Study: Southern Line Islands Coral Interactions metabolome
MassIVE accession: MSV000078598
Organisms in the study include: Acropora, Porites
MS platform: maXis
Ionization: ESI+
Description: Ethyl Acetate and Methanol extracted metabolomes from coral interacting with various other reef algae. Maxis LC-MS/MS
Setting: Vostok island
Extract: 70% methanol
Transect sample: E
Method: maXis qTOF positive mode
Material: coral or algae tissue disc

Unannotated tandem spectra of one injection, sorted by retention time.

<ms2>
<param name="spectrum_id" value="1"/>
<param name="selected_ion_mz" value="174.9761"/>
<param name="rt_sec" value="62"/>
<mz_array>88.9581 90.8718 92.8979 97.0072 97.9583 113.9619 116.0622 120.9548 122.9556 134.9408 138.9531 138.9563 139.9513 139.9927 150.9565 156.9624 157.9595 158.9706</mz_array>
<intensity_array>5 31 27 34 31 25 36 59 41 35 56 81 38 8 28 100 56 38</intensity_array>
</ms2>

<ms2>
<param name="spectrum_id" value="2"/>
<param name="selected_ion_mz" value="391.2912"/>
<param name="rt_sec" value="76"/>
<mz_array>50.0368 110.0359 140.0752 149.0237 151.0299 189.1637 223.0547 248.8795 250.9182 262.0128 266.9196 279.1528 290.9061 294.9084 299.8715 302.8774 311.9537 312.9001 327.8938 335.8669 370.8755 389.3171</mz_array>
<intensity_array>5 14 36 100 26 23 32 26 29 13 33 29 41 12 39 24 30 27 52 30 22 25</intensity_array>
</ms2>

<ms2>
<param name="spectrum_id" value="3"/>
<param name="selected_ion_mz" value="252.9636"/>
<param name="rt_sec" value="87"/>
<mz_array>104.9110 126.1328 135.0310 136.0598 138.9679 140.0516 149.1329 153.9299 165.9056 170.1106 173.1377 181.9737 185.9039 200.9227 200.9453 208.9322 213.9234 214.9172 216.9410 218.9272 234.9541 236.9368</mz_array>
<intensity_array>28 30 31 36 30 40 40 36 31 40 28 33 35 30 43 66 31 37 77 33 100 31</intensity_array>
</ms2>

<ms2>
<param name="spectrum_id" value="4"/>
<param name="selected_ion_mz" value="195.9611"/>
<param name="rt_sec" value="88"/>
<mz_array>111.0803 120.9483 131.9292 134.9461 138.9547 147.9686 152.9512 156.9598 157.9012 157.9738 158.9710 174.9711 176.9746</mz_array>
<intensity_array>37 35 33 32 100 20 24 58 22 32 38 67 19</intensity_array>
</ms2>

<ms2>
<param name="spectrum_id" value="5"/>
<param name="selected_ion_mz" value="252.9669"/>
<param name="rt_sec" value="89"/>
<mz_array>55.9874 115.9785 116.9687 122.9742 135.1142 136.9015 138.0543 155.9190 160.9467 168.9211 174.9889 180.9162 182.9307 193.9039 198.9252 199.9277 200.9270 216.9352 218.9418 228.9397 234.9504 235.9597</mz_array>
<intensity_array>33 29 39 35 38 63 32 30 31 34 35 33 49 30 100 76 44 98 32 37 32 46</intensity_array>
</ms2>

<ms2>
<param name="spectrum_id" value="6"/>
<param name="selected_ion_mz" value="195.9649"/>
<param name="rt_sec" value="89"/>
<mz_array>100.9513 106.9923 120.9542 128.9581 131.9587 138.9538 139.9479 152.9510 156.9636 166.9634 168.9185 171.0125 174.9697 176.9320 181.0967 191.0405 192.9821</mz_array>
<intensity_array>40 34 34 32 31 100 31 36 61 30 13 34 49 31 41 26 29</intensity_array>
</ms2>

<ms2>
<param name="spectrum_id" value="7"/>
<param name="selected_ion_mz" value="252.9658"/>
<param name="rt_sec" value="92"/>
<mz_array>107.0851 118.9662 130.0067 131.0755 134.9362 150.8734 153.0718 155.9167 158.9859 165.9057 175.2129 182.9389 183.9120 198.9327 199.9156 199.9450 200.9143 216.9324 217.9377 218.8861 218.9361 234.9489</mz_array>
<intensity_array>26 47 31 39 23 33 28 18 40 32 29 41 36 100 38 34 34 31 41 28 28 66</intensity_array>
</ms2>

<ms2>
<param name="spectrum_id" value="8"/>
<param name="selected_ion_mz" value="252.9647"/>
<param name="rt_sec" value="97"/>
<mz_array>127.9724 136.9202 136.9784 141.9992 157.9437 158.0688 166.9636 168.9342 173.9270 177.9051 191.9440 193.0597 193.9179 194.0011 194.9564 198.9287 211.1149 216.9412 217.9419 234.9498 235.9554 236.9494</mz_array>
<intensity_array>31 37 29 34 38 42 29 29 35 35 35 30 39 37 35 100 31 55 32 69 32 53</intensity_array>
</ms2>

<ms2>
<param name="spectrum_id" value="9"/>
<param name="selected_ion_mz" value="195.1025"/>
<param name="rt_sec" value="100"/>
<mz_array>54.8952 116.9301 118.9706 136.9179 136.9762 137.9796 138.9531 148.9605 150.8808 154.9886 156.9648 174.9733</mz_array>
<intensity_array>44 28 37 33 27 37 100 42 24 17 78 32</intensity_array>
</ms2>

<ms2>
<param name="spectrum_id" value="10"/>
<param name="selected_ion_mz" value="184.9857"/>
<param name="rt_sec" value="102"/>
<mz_array>88.9563 97.9643 98.9628 100.9535 102.9692 106.9575 116.9745 117.9676 118.9664 120.9562 121.9523 126.9613 128.9695 130.9480 133.9808 134.9779 142.9876 148.9605 156.9785 165.0174 174.9759 176.9799</mz_array>
<intensity_array>50 38 39 34 36 47 83 54 41 45 34 31 44 48 100 29 48 35 39 30 35 37</intensity_array>
</ms2>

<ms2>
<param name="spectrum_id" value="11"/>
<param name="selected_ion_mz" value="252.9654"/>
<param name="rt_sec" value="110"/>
<mz_array>91.0579 109.0319 114.0980 116.9452 127.9679 138.9679 156.9547 156.9747 167.9346 180.9256 188.9502 198.9243 199.9268 206.9597 216.9378 217.9268 218.9509 224.1291 230.9288 234.9482 235.9496 236.9531</mz_array>
<intensity_array>37 21 26 23 35 25 34 26 35 29 31 55 26 34 100 25 32 34 23 27 28 18</intensity_array>
</ms2>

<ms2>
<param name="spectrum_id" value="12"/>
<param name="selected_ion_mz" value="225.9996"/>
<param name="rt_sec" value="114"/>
<mz_array>95.0821 104.9559 115.9615 121.0397 121.0616 121.9589 122.9345 128.9650 138.9673 140.9647 156.9697 158.9734 164.0702 174.9864 176.9136 176.9851 177.9263 180.9121 196.9423 215.9514 216.9118</mz_array>
<intensity_array>12 61 23 18 10 36 31 46 38 36 100 32 27 25 23 32 21 24 19 35 26</intensity_array>
</ms2>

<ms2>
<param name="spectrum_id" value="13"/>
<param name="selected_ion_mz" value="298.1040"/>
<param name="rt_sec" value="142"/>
<mz_array>117.9632 125.9897 136.0591 136.0830 152.9461 156.0856 158.9106 161.0983 164.9431 202.8825 214.9230 216.8824 229.0844 230.9407 234.9230 247.1209 252.9209 256.8929 266.1590 269.9160 272.8965 272.9327</mz_array>
<intensity_array>25 27 100 29 36 25 34 30 42 35 34 28 30 29 43 28 32 37 30 39 25 33</intensity_array>
</ms2>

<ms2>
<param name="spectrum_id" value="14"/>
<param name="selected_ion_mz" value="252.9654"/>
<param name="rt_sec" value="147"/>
<mz_array>113.9916 117.9934 127.0261 136.9387 140.9173 147.9345 156.9770 161.0225 170.9656 179.9495 181.9199 183.9118 191.9328 195.9145 197.9153 198.9297 199.9308 216.9422 218.9359 234.9076 234.9555 236.9432</mz_array>
<intensity_array>20 18 19 27 27 29 20 25 31 31 26 18 24 34 26 63 22 100 18 26 99 19</intensity_array>
</ms2>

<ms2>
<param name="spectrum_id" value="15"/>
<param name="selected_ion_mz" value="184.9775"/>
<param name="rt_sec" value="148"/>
<mz_array>97.9583 98.9596 98.9814 100.9605 101.9538 116.9710 118.9727 120.9521 121.9523 122.9488 124.9709 126.9671 128.9622 132.9484 137.9048 137.9422 138.9632 139.9221 150.9541 156.9771 159.0336 166.9635</mz_array>
<intensity_array>29 49 25 33 33 38 32 100 32 24 26 37 33 29 19 23 27 18 22 23 25 17</intensity_array>
</ms2>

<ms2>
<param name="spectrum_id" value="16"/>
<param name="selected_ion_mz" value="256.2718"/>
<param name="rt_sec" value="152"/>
<mz_array>98.9637 118.9794 127.9635 138.9539 156.9748 175.1050 183.1356 183.9249 196.9397 198.8491 198.9164 200.9246 201.9201 202.9168 216.9409 217.9274 218.9303 230.9350 232.9051 234.9466 236.9471 253.9510</mz_array>
<intensity_array>34 44 35 29 28 22 35 28 29 26 100 62 23 34 34 32 28 42 41 29 62 29</intensity_array>
</ms2>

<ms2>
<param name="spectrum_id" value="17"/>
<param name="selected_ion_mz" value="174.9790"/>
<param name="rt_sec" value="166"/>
<mz_array>70.0792 88.9506 92.9017 99.1279 115.9679 116.9265 116.9796 120.9493 133.0654 133.9775 136.9504 138.9506 139.9597 140.9126 140.9599 151.9460 155.0356 156.9614 157.9586 158.9693 159.0712 172.9597</mz_array>
<intensity_array>31 40 26 41 40 35 27 57 29 46 35 100 17 31 35 27 23 63 65 34 25 25</intensity_array>
</ms2>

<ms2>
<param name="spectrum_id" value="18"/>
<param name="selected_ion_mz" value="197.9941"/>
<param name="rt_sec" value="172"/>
<mz_array>105.0681 106.9986 119.0922 120.9544 129.0170 135.9392 138.9490 138.9669 139.9528 140.9482 141.9850 156.9573 157.9712 158.9707 168.0713 171.1168 174.9731 175.9778 176.9799 177.9370 180.0673 193.9845</mz_array>
<intensity_array>25 37 52 30 25 37 100 26 26 31 36 32 30 31 43 39 39 27 34 34 34 38</intensity_array>
</ms2>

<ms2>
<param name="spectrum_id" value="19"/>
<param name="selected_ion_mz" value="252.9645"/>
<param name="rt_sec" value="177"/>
<mz_array>112.0871 131.0800 138.9631 165.9004 169.9081 183.9307 191.9163 194.9084 198.9327 199.9084 200.9240 211.9049 216.8940 216.9462 217.9388 218.9418 234.9505 235.9551 236.9314 237.1919</mz_array>
<intensity_array>31 37 32 41 6 30 30 23 100 22 43 32 21 28 23 34 89 27 17 20</intensity_array>
</ms2>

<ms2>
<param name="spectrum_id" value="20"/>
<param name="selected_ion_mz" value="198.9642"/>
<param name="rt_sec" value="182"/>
<mz_array>106.9924 116.9301 120.9531 122.9477 132.9070 134.9339 137.9748 138.9496 139.9520 140.9504 141.9351 156.9687 158.9672 169.0919 174.9721 175.9750 176.9903 177.9820</mz_array>
<intensity_array>23 18 27 68 18 22 27 49 25 21 23 100 50 21 44 26 16 22</intensity_array>
</ms2>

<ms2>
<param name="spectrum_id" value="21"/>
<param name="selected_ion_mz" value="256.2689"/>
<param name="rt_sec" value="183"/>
<mz_array>104.9559 121.0988 134.9432 138.9609 145.9707 157.0944 166.9301 173.9243 177.9104 182.9335 194.9253 195.8991 196.9479 198.9178 199.9282 200.9299 208.9890 211.1496 216.9302 217.9331 234.9384 235.9431</mz_array>
<intensity_array>24 39 42 39 44 39 34 51 33 38 31 24 54 26 33 32 48 40 100 72 28 35</intensity_array>
</ms2>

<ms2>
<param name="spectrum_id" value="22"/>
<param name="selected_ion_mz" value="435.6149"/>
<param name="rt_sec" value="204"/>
<mz_array>112.0493 135.0217 136.0605 152.0556 192.0846 208.1064 247.1303 267.8925 285.9002 298.8210 315.7015 318.8922 330.0342 332.0785 368.8848 372.2563 377.1995 387.3284 409.0226 409.3568 410.0819 433.8932</mz_array>
<intensity_array>28 26 100 66 28 30 38 27 31 37 45 32 27 36 24 25 36 33 28 29 33 29</intensity_array>
</ms2>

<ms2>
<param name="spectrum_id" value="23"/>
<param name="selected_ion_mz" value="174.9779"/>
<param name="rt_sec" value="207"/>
<mz_array>106.9944 107.0726 118.9662 120.9411 121.9456 130.0067 131.0572 133.9277 138.9517 140.1552 140.9603 141.0875 147.1030 154.9563 155.0430 156.9612 158.9651 161.9609 168.9677</mz_array>
<intensity_array>40 12 41 31 42 37 24 29 100 40 41 22 32 43 38 72 66 37 26</intensity_array>
</ms2>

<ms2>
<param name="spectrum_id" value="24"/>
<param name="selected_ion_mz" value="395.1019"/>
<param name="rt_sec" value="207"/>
<mz_array>98.0667 112.0544 113.0522 136.0611 137.0739 140.1387 143.1160 149.0283 152.0555 161.0629 274.9652 279.9779 312.8822 314.1862 318.9561 319.3330 319.9914 321.3849 340.8603 346.0092 351.9133 355.3492</mz_array>
<intensity_array>39 41 29 100 26 28 34 37 63 25 26 42 30 32 32 25 30 26 36 26 30 39</intensity_array>
</ms2>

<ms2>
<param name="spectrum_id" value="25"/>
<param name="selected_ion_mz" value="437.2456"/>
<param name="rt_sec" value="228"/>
<mz_array>101.0735 110.0632 127.0914 128.0400 129.1007 130.0682 155.1275 195.1061 208.1297 259.1312 270.2010 315.8823 322.8643 328.0527 334.1186 336.6518 349.8373 351.8691 396.8899 404.1071 420.2164 435.1779</mz_array>
<intensity_array>71 55 100 44 43 54 45 51 71 51 54 43 43 43 40 56 42 46 47 66 49 48</intensity_array>
</ms2>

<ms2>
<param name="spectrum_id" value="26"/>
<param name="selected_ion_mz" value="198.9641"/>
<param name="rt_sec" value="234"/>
<mz_array>96.9368 106.9938 108.9925 114.9479 116.9775 120.9522 122.9444 134.9363 138.9529 139.9518 140.9556 146.0718 151.9216 156.9620 157.9609 165.0660 168.9679 171.1038 174.9767 176.9725 180.9203 195.0894</mz_array>
<intensity_array>25 65 28 23 24 38 28 34 85 32 39 35 32 100 28 36 26 26 67 30 28 29</intensity_array>
</ms2>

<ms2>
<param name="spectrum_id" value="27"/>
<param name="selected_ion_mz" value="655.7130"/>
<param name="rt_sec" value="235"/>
<mz_array>127.0846 130.0705 133.0634 133.0885 213.0337 225.0986 279.1297 420.0735 515.7710 515.8162 546.2628 549.0107 549.4305 561.6318 566.9317 577.6876 590.8063 606.3394 622.0591 652.0994 652.3064 652.7131</mz_array>
<intensity_array>59 72 66 66 59 67 85 70 57 84 93 67 87 61 59 59 59 72 72 100 80 88</intensity_array>
</ms2>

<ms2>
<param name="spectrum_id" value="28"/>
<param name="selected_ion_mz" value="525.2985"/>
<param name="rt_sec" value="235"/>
<mz_array>104.0485 136.0739 155.0804 185.1721 197.0486 200.0494 260.1189 263.1418 302.9644 324.9312 359.1907 359.6964 365.1335 369.1224 375.9178 377.1884 384.8457 397.4850 414.8361 456.2107 520.3647 525.2916</mz_array>
<intensity_array>13 14 11 13 12 11 13 12 13 17 12 11 11 11 10 11 12 12 10 12 11 100</intensity_array>
</ms2>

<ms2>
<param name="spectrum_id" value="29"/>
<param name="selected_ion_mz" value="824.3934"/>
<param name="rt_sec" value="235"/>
<mz_array>150.1532 216.1067 312.2072 433.1334 506.1615 611.8804 627.2376 643.6837 669.6476 681.5407 694.1466 697.2334 704.3779 707.7150 712.6955 761.5211 819.6214 820.1172 820.6302 820.8812 821.1321 822.6898</mz_array>
<intensity_array>52 60 46 40 57 62 55 46 40 25 45 25 55 48 48 49 17 66 72 95 66 100</intensity_array>
</ms2>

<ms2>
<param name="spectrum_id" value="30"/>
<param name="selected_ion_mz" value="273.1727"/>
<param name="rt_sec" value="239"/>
<mz_array>96.9054 118.9250 121.1032 151.0592 165.9365 184.1206 185.1232 185.9012 186.1190 186.1366 187.0917 187.1244 198.9326 200.1083 200.1314 206.9024 212.8768 216.9389 234.9781 244.9234 256.1746 257.1707</mz_array>
<intensity_array>39 39 31 41 39 45 100 32 62 49 34 39 45 35 35 40 43 48 44 36 43 39</intensity_array>
</ms2>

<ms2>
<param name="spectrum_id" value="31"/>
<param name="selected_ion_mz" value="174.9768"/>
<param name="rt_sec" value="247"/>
<mz_array>116.9341 120.9433 120.9587 126.9814 128.1435 138.9533 139.9527 156.8999 156.9662 157.9612 158.9684</mz_array>
<intensity_array>41 22 32 34 36 100 31 27 88 26 28</intensity_array>
</ms2>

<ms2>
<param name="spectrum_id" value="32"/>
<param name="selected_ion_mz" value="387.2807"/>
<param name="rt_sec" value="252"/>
<mz_array>116.0708 149.0260 158.0913 178.1210 178.1520 179.1275 185.0690 205.0685 205.1322 205.2281 206.1353 207.1286 212.1050 222.0125 223.1379 236.9499 283.9182 292.0545 320.8608 326.8674 359.2431 366.9036</mz_array>
<intensity_array>5 6 6 38 5 11 6 5 100 6 19 5 7 5 6 5 5 5 5 5 6 6</intensity_array>
</ms2>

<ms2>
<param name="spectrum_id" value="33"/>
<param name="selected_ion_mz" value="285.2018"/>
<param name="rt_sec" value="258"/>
<mz_array>78.0938 183.1093 184.1113 185.1217 186.1179 191.0245 195.0118 198.1316 198.9307 209.1131 210.1303 212.1112 213.1444 221.9418 226.1555 227.1880 240.1727 243.1826 244.9394 263.9433 267.1997 271.1803</mz_array>
<intensity_array>23 42 44 100 42 21 26 68 22 22 34 25 22 31 23 27 74 45 23 25 25 23</intensity_array>
</ms2>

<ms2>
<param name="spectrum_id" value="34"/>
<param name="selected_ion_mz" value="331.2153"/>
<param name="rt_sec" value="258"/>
<mz_array>88.0409 93.9175 132.8867 151.0081 196.0527 208.9001 214.9031 215.1365 216.9356 222.8916 258.9008 263.0710 274.9131 296.8775 301.0070 322.9040 329.1895</mz_array>
<intensity_array>52 66 49 26 77 60 38 57 74 100 24 63 74 53 50 43 59</intensity_array>
</ms2>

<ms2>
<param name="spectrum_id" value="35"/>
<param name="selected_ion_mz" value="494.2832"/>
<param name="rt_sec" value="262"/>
<mz_array>141.1468 166.0905 186.0832 188.1005 191.0986 233.0874 289.0524 290.0414 351.8952 358.8023 364.1377 373.1675 385.3377 385.8341 386.4755 404.3152 407.3906 457.2527 462.2543 490.4122 491.2588 494.2771</mz_array>
<intensity_array>65 60 64 61 55 65 52 56 51 73 68 59 48 53 63 53 51 61 55 47 57 100</intensity_array>
</ms2>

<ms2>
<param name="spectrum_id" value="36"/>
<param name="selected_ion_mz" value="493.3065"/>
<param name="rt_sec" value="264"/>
<mz_array>91.0522 105.0722 110.0736 120.0850 133.1046 141.0877 158.9987 207.0916 235.0607 288.9138 294.1129 295.0865 314.8750 361.8436 378.1902 383.1997 385.8889 406.1663 406.8044 412.8804 421.8133 493.3018</mz_array>
<intensity_array>38 29 27 34 45 23 32 42 27 31 27 25 28 37 34 31 32 25 26 25 34 100</intensity_array>
</ms2>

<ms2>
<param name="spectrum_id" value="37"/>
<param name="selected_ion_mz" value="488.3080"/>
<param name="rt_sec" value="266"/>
<mz_array>104.0546 157.1370 253.9289 274.0984 288.1531 310.8758 311.9189 326.9002 332.8865 340.4091 362.3663 373.9948 393.8349 409.2407 413.2858 413.4064 428.8935 429.8467 432.8146 434.1987 447.1714 471.2757</mz_array>
<intensity_array>77 70 70 68 77 71 84 64 70 82 96 70 62 73 68 95 75 68 62 100 73 62</intensity_array>
</ms2>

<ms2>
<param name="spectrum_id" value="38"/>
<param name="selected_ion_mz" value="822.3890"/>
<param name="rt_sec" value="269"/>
<mz_array>200.8972 206.1213 327.1658 432.4906 455.2579 529.7170 529.8224 532.9974 536.7211 604.3550 631.2952 675.3131 685.2697 694.6957 698.8829 716.2050 724.9187 778.2575 787.6302 793.1866 819.3574 822.3968</mz_array>
<intensity_array>60 64 58 69 42 33 49 35 36 84 58 35 53 69 100 36 62 49 38 91 98 96</intensity_array>
</ms2>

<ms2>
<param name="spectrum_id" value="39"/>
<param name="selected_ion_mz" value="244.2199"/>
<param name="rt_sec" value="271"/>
<mz_array>101.9577 109.1025 116.9580 119.0877 125.0620 134.9454 135.0587 135.0772 139.0006 148.9481 160.9821 161.1059 173.9268 178.1173 178.9950 182.8338 182.8714 182.9791 183.0653 199.1267 199.9336 237.9281</mz_array>
<intensity_array>36 13 24 27 45 31 100 21 15 38 31 33 53 30 38 24 21 28 34 39 27 42</intensity_array>
</ms2>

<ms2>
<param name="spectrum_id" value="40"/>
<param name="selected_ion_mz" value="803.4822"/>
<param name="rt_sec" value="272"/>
<mz_array>137.0948 270.1808 372.1794 397.2455 427.2336 484.2426 502.2825 539.3481 547.7560 597.3419 597.3932 603.2548 605.9120 615.3452 630.2007 633.3853 635.3775 672.1671 683.7753 696.4312 701.4109 715.4207</mz_array>
<intensity_array>54 100 51 56 62 61 58 56 53 57 89 54 51 56 54 99 62 60 53 71 56 79</intensity_array>
</ms2>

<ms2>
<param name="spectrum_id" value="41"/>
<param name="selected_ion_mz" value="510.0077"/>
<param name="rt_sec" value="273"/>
<mz_array>121.1009 185.0944 201.1286 211.0857 243.0826 263.1187 270.2953 286.1592 292.1291 344.1273 365.2164 375.7627 404.8869 411.1949 433.0124 434.7951 452.4849 460.4493 460.7654 464.2067 507.3166 508.3404</mz_array>
<intensity_array>34 38 34 36 41 43 34 39 36 100 34 39 49 36 37 34 35 35 63 47 60 80</intensity_array>
</ms2>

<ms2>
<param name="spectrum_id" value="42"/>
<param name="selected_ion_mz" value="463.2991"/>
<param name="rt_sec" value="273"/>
<mz_array>113.0712 119.0899 147.1192 187.1078 209.1333 211.1522 223.0693 227.1464 229.1596 241.2027 265.1922 270.9961 279.2024 319.2384 319.2903 320.2904 329.6509 337.2542 344.2159 401.8530 412.2808 463.2936</mz_array>
<intensity_array>38 37 37 33 90 34 33 57 86 35 35 41 36 40 36 38 38 100 34 39 39 63</intensity_array>
</ms2>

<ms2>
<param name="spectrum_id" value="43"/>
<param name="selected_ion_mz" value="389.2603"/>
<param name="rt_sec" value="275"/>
<mz_array>102.0581 135.1141 137.0760 149.0224 206.1098 210.9005 214.0395 217.7623 243.0514 249.8596 268.1105 272.1964 275.1234 280.9142 306.9570 311.8582 312.8748 341.0694 341.8675 342.8950 359.2350 385.4422</mz_array>
<intensity_array>60 60 65 100 57 86 60 59 59 75 67 63 60 76 62 59 67 65 67 76 65 59</intensity_array>
</ms2>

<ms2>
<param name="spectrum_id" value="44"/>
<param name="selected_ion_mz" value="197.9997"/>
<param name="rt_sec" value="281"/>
<mz_array>101.9498 116.9753 120.9565 120.9981 122.9471 136.9505 137.9259 138.9527 138.9961 140.9600 147.0694 148.9435 156.0808 156.9693 157.9713 158.9885 169.0843 171.1064 174.9752 176.9772 180.9176 192.9878</mz_array>
<intensity_array>26 25 29 21 49 27 36 100 30 30 33 23 27 30 26 40 27 29 31 32 24 33</intensity_array>
</ms2>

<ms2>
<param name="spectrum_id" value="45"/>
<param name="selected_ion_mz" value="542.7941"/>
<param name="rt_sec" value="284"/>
<mz_array>117.0722 130.0680 169.1411 239.1271 263.0705 267.1407 381.1526 386.4742 395.0479 424.4780 437.2142 442.4945 451.5036 480.4703 480.5020 498.4946 498.5417 499.0040 499.4977 500.4856 507.4974 508.0074</mz_array>
<intensity_array>26 17 21 24 19 24 24 29 31 24 24 25 29 26 28 100 21 18 19 21 36 23</intensity_array>
</ms2>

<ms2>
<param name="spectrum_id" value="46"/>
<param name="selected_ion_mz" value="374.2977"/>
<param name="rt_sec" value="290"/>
<mz_array>82.8731 105.0150 105.0721 107.0860 135.0773 135.1097 144.1018 181.1371 195.1733 195.9241 200.8946 203.0613 225.0417 244.1328 275.8440 297.2063 301.8979 303.1719 314.2040 322.8855 329.8789 330.8484</mz_array>
<intensity_array>33 31 39 31 32 29 84 32 35 41 33 32 41 36 32 100 31 36 29 33 34 34</intensity_array>
</ms2>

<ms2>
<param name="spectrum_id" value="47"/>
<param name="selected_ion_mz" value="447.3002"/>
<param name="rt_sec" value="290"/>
<mz_array>166.0903 201.1175 209.1271 210.1385 225.1791 227.1846 235.1367 241.1875 264.1272 270.9111 277.0982 323.2289 347.8445 354.8655 361.2036 363.1809 364.8745 412.2978 412.8759 433.9701 437.0062 447.2963</mz_array>
<intensity_array>31 28 26 28 38 30 29 25 25 44 30 35 37 34 28 28 25 26 33 26 24 100</intensity_array>
</ms2>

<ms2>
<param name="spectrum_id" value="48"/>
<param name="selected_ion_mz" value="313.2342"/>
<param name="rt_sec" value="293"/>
<mz_array>111.0613 113.0501 136.0529 142.9328 149.1305 154.9514 172.1179 184.1166 185.1222 198.1243 200.8522 205.8987 210.0866 212.1411 214.1534 229.1357 256.9121 264.0042 269.2005 271.9538 294.9309 311.2124</mz_array>
<intensity_array>51 57 59 54 52 61 43 55 59 53 41 59 73 100 48 40 45 67 52 51 52 45</intensity_array>
</ms2>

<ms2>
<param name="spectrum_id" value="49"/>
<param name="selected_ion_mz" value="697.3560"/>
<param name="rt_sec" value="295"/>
<mz_array>156.0409 215.1449 229.1266 253.1394 276.1283 288.9236 294.8742 335.1814 337.1995 343.1904 438.1761 460.3643 499.1597 547.9802 557.8784 568.5436 587.8007 601.3015 677.4206 695.2369 695.3325 697.3466</mz_array>
<intensity_array>35 36 28 22 42 25 26 18 42 19 23 51 24 48 34 25 29 27 29 19 44 100</intensity_array>
</ms2>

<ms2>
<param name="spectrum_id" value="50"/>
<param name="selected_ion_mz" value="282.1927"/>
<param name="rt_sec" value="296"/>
<mz_array>96.9406 99.0468 117.0722 147.1272 154.0658 159.1215 164.9151 171.1037 184.1127 195.1060 195.9381 196.9814 206.8853 210.1286 212.1399 213.1673 223.0815 249.9387 251.9092 265.0596 268.8970 280.2013</mz_array>
<intensity_array>14 12 12 13 11 13 11 12 100 17 14 12 14 13 23 13 13 14 16 11 14 11</intensity_array>
</ms2>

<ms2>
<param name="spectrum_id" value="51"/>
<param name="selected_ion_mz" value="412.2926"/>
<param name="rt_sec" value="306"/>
<mz_array>119.0821 127.0348 138.0566 139.0311 145.1038 146.0475 161.0679 176.1518 224.0961 227.1394 245.9427 252.8195 253.0822 261.1048 273.0740 289.9391 316.8354 332.8640 349.8590 350.8835 352.8734 386.7369</mz_array>
<intensity_array>100 42 43 43 40 44 47 41 39 45 51 42 40 39 45 38 46 52 50 38 42 41</intensity_array>
</ms2>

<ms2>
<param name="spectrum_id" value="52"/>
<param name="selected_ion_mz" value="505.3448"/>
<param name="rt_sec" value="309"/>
<mz_array>133.0794 145.1017 208.0034 227.1429 228.1699 277.1416 299.0224 304.0288 315.1470 333.1516 334.6937 378.4535 380.1630 384.0925 417.3288 417.9878 436.2082 437.1981 468.2603 470.2694 491.3119 503.3238</mz_array>
<intensity_array>66 86 86 64 84 62 74 69 62 69 64 90 90 76 67 88 72 72 81 64 76 100</intensity_array>
</ms2>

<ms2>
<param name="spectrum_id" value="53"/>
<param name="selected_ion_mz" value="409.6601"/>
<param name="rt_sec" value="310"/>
<mz_array>124.9020 127.0354 142.0587 202.1407 228.1517 241.2000 277.1050 300.1646 300.9168 330.1973 341.2503 342.1406 344.1721 366.1380 370.8846 376.1338 380.1356 381.1452 383.1333 386.6610 387.6584 388.1518</mz_array>
<intensity_array>24 43 31 30 27 27 24 25 25 27 33 25 31 30 26 28 100 25 30 32 24 72</intensity_array>
</ms2>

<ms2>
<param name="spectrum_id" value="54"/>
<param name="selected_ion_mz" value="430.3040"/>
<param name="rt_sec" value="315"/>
<mz_array>104.0587 107.0955 120.9698 121.0990 158.1066 162.1386 187.1519 197.1353 199.1525 205.0974 209.1301 210.1233 229.1481 236.1530 238.1375 238.1713 252.1813 296.2023 321.2394 331.0227 337.2587 338.2388</mz_array>
<intensity_array>69 61 51 57 51 51 83 65 51 60 100 51 53 57 53 56 55 66 52 56 82 57</intensity_array>
</ms2>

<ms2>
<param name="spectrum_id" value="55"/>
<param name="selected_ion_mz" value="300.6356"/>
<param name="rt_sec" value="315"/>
<mz_array>123.0826 135.0544 142.1251 145.0634 145.1042 151.1133 152.0592 198.9447 199.0458 202.0701 205.0974 213.9209 221.1182 222.1404 226.1242 233.1210 235.1310 244.1297 251.2876 253.1306 299.0591 299.1245</mz_array>
<intensity_array>62 56 53 55 67 88 73 60 55 63 66 78 70 100 74 77 59 60 67 69 77 60</intensity_array>
</ms2>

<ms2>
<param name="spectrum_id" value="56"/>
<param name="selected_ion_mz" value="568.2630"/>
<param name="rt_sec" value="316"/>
<mz_array>137.0586 173.0174 226.9597 250.1874 260.0578 264.9657 277.1794 278.1843 332.6575 344.7631 351.2213 352.2207 353.2130 362.0441 383.3593 438.1680 443.8984 479.5160 484.6901 499.7961 503.2504 509.2556</mz_array>
<intensity_array>13 11 11 12 20 12 100 26 11 11 52 23 12 11 13 12 11 11 11 11 11 11</intensity_array>
</ms2>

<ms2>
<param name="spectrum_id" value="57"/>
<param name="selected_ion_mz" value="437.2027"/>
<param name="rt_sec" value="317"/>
<mz_array>101.9538 112.9930 121.1010 141.0525 141.0923 159.1114 166.1313 181.0835 193.9234 198.9977 219.8441 223.0933 237.1020 252.9906 255.0938 255.8764 267.1276 283.8645 294.9152 321.1746 359.8488 366.3549</mz_array>
<intensity_array>66 64 67 67 64 67 91 66 83 100 75 88 75 80 69 72 89 72 80 69 81 73</intensity_array>
</ms2>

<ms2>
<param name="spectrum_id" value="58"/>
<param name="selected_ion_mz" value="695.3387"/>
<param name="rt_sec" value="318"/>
<mz_array>89.0446 129.0758 145.1088 148.9945 163.0588 241.1969 259.2080 356.6527 357.1477 365.1637 414.3334 437.1904 480.8026 481.2523 484.7954 509.5656 523.1422 534.0833 536.2888 550.8029 596.5383 599.7558</mz_array>
<intensity_array>81 75 75 68 100 59 68 70 98 68 60 83 81 83 65 65 76 81 71 67 64 64</intensity_array>
</ms2>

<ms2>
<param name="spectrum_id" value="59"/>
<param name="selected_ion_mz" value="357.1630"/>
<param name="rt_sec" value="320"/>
<mz_array>109.0300 110.9692 131.0051 147.0236 156.0358 179.1445 203.0235 212.0647 217.0333 219.0517 228.0526 239.1797 250.0963 268.1993 276.1261 286.9819 293.0522 294.0601 311.0693 321.1322 336.1153 355.2808</mz_array>
<intensity_array>29 34 29 30 30 32 52 28 28 30 35 33 32 28 34 34 100 43 28 36 36 29</intensity_array>
</ms2>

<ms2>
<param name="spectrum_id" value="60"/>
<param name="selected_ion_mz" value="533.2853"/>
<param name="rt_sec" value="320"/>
<mz_array>129.0962 173.0228 189.0790 239.0874 260.0715 266.9849 276.1252 327.7788 328.9907 376.0683 380.0620 391.9136 393.0611 395.7924 406.1984 420.9716 423.1715 423.3721 432.2516 440.9474 445.2710 447.1208</mz_array>
<intensity_array>66 63 80 63 81 88 63 71 68 97 80 100 64 70 86 66 68 73 70 92 66 71</intensity_array>
</ms2>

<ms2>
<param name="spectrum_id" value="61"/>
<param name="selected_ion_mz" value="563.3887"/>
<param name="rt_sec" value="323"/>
<mz_array>119.1011 156.0337 199.1076 239.1367 244.0461 251.1803 267.1183 280.2350 293.2228 319.1453 321.9675 336.0826 369.2105 389.2430 393.9654 394.1550 405.9539 411.9954 417.6909 427.7285 545.3671 561.3431</mz_array>
<intensity_array>78 63 66 77 69 70 64 83 100 81 70 59 61 69 83 70 94 80 73 72 61 77</intensity_array>
</ms2>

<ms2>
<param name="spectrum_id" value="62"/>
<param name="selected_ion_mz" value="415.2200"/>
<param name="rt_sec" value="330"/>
<mz_array>91.0542 107.0865 119.0848 120.0882 121.0639 133.1024 135.0809 135.1166 144.1024 147.1154 152.1156 155.0582 171.0441 184.9042 186.1023 191.0299 216.9121 219.0528 228.0587 236.9595 263.0290 400.1891</mz_array>
<intensity_array>20 19 100 46 19 18 28 19 29 20 17 18 22 19 21 17 17 21 18 18 18 23</intensity_array>
</ms2>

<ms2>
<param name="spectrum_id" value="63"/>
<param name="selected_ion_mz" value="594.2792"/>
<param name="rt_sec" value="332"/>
<mz_array>105.1090 107.9685 123.0473 219.1367 239.1705 257.2125 258.1998 261.0636 269.1291 275.0582 285.1877 303.1976 304.2059 356.1608 361.2798 379.2580 386.2253 402.3369 463.9763 471.2282 510.0154 512.0580</mz_array>
<intensity_array>29 42 34 29 29 29 36 38 29 32 36 100 31 61 29 34 29 39 35 34 45 40</intensity_array>
</ms2>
